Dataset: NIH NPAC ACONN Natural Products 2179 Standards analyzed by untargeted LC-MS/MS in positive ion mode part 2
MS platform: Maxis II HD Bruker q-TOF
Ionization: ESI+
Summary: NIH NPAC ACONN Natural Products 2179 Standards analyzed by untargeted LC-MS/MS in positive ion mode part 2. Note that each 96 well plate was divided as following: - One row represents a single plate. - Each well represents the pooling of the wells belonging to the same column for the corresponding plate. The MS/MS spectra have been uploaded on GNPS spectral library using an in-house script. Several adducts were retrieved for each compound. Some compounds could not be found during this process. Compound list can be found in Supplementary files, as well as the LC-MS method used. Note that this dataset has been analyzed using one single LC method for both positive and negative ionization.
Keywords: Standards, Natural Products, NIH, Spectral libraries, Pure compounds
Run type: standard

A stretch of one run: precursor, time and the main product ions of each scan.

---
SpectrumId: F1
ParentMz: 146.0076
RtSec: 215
ions:
  138.973: 10
  125.008: 14
  104.014: 42
  97.998: 12
  95.999: 54
  95.009: 100
  90.947: 9
  86.992: 39
  86.003: 16
  77.988: 10

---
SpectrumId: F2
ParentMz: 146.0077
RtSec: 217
ions:
  136.913: 16
  134.920: 19
  116.909: 19
  116.005: 13
  108.995: 16
  104.014: 65
  95.999: 31
  95.009: 100
  86.004: 35
  72.936: 14

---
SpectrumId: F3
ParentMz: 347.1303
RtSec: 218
ions:
  333.038: 28
  273.028: 50
  255.019: 100
  238.007: 25
  237.007: 92
  227.022: 30
  164.045: 30
  163.038: 64
  145.038: 27
  119.088: 41

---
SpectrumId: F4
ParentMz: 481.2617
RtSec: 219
ions:
  199.151: 5
  171.114: 10
  164.046: 7
  163.040: 100
  147.117: 5
  145.101: 12
  145.027: 14
  135.045: 28
  117.036: 10
  95.085: 9

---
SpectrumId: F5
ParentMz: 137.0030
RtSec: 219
ions:
  116.005: 5
  110.950: 5
  104.014: 47
  97.003: 10
  95.999: 72
  95.112: 5
  95.010: 100
  86.992: 81
  86.002: 12
  77.987: 15

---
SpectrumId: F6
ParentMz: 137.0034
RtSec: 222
ions:
  116.005: 12
  105.015: 7
  104.014: 41
  102.954: 4
  97.008: 5
  96.000: 55
  95.010: 100
  86.993: 54
  86.003: 22
  77.987: 27

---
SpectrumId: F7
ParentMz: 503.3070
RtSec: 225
ions:
  408.281: 18
  407.281: 100
  389.268: 23
  289.254: 46
  135.120: 17
  121.102: 24
  107.086: 23
  95.086: 18
  81.068: 17
  79.020: 25

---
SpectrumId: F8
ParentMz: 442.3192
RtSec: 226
ions:
  407.284: 100
  177.163: 44
  163.151: 42
  145.102: 25
  121.103: 49
  119.085: 28
  111.122: 25
  109.105: 22
  107.086: 26
  95.085: 26

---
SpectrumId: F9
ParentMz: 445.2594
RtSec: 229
ions:
  445.258: 100
  427.329: 1
  425.667: 1
  287.772: 2
  223.121: 2
  223.098: 1
  191.076: 2
  177.033: 1
  135.082: 1
  116.003: 1

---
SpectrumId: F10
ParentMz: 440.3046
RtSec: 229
ions:
  378.276: 19
  377.271: 100
  259.243: 20
  189.163: 15
  149.132: 68
  147.119: 20
  109.100: 18
  107.085: 15
  95.086: 18
  93.071: 18

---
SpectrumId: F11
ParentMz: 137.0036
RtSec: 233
ions:
  116.006: 10
  105.009: 11
  104.014: 68
  96.000: 80
  95.010: 100
  86.993: 91
  86.002: 33
  85.978: 8
  78.012: 11
  77.988: 20

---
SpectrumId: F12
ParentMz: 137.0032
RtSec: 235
ions:
  125.013: 13
  104.014: 51
  102.960: 6
  96.996: 11
  95.998: 76
  95.010: 100
  86.992: 61
  86.004: 34
  77.988: 23
  76.999: 8
